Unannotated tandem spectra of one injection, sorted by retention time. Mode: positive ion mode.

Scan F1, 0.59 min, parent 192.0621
(82.0139, 0.039)  (86.9927, 0.039)  (100.0243, 0.156)  (105.0033, 0.073)  (110.0086, 0.117)  (118.0349, 0.046)  (128.0192, 1.000)  (146.0297, 0.159)  (151.0352, 0.048)

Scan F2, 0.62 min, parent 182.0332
(80.9482, 0.031)  (82.9452, 0.038)  (99.9800, 0.076)  (117.9907, 0.909)  (136.0013, 1.000)  (141.0067, 0.110)  (159.0174, 0.122)

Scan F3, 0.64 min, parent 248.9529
(80.9482, 0.795)  (82.9452, 0.784)  (96.9220, 1.000)  (128.0196, 0.352)  (130.0173, 0.182)  (180.8949, 0.218)  (202.9206, 0.720)  (220.9319, 0.803)  (225.9370, 0.760)  (243.9484, 0.245)

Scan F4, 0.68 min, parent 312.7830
(80.9481, 0.736)  (161.0158, 0.087)  (163.0128, 0.424)  (179.0264, 0.126)  (181.0234, 0.663)  (196.8654, 0.078)  (227.0570, 0.077)  (229.0540, 0.856)  (245.0677, 0.082)  (247.0647, 1.000)

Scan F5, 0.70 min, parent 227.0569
(80.9482, 0.033)  (160.9859, 0.035)  (161.0159, 0.566)  (163.0129, 0.668)  (172.0457, 0.103)  (179.0265, 0.846)  (181.0235, 1.000)  (186.0289, 0.090)  (204.0396, 0.118)  (227.0570, 0.190)

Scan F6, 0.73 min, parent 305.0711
(80.9482, 0.069)  (82.9452, 0.059)  (154.9781, 0.309)  (161.0159, 0.510)  (172.9888, 0.395)  (179.0264, 0.840)  (221.0194, 0.940)  (227.0570, 0.443)  (239.0300, 1.000)  (245.0676, 0.536)

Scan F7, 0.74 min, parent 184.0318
(119.9879, 0.747)  (129.0206, 0.141)  (137.9985, 0.857)  (142.9389, 0.171)  (143.0040, 0.107)  (143.0498, 0.147)  (160.9850, 0.074)  (161.0157, 0.636)  (161.0602, 0.092)  (179.0265, 1.000)

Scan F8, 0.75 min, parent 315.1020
(80.9482, 0.428)  (82.9452, 0.135)  (163.0129, 0.247)  (165.0098, 0.328)  (181.0235, 0.402)  (183.0204, 0.546)  (229.0541, 0.234)  (231.0509, 0.787)  (247.0647, 0.281)  (249.0615, 1.000)

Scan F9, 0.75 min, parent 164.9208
(79.0216, 0.097)  (80.9482, 0.197)  (81.0173, 0.097)  (85.0592, 0.123)  (87.0549, 0.116)  (100.0245, 0.043)  (101.0253, 0.093)  (119.0361, 0.039)  (137.0119, 0.015)  (164.9209, 1.000)

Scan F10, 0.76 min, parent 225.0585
(161.0159, 0.666)  (164.9209, 0.243)  (166.9159, 0.030)  (179.0264, 1.000)  (184.0318, 0.088)  (202.0424, 0.116)

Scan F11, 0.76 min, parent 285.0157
(107.0411, 1.000)  (164.9210, 0.286)  (200.9640, 0.217)  (218.9748, 0.186)

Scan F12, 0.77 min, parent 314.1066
(163.0129, 0.173)  (164.0137, 0.308)  (180.0276, 0.131)  (181.0235, 0.291)  (182.0244, 0.542)  (229.0541, 0.168)  (230.0555, 0.790)  (246.0694, 0.108)  (247.0647, 0.204)  (248.0661, 1.000)

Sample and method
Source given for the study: environmental samples
Instrument: Q Exactive
Material: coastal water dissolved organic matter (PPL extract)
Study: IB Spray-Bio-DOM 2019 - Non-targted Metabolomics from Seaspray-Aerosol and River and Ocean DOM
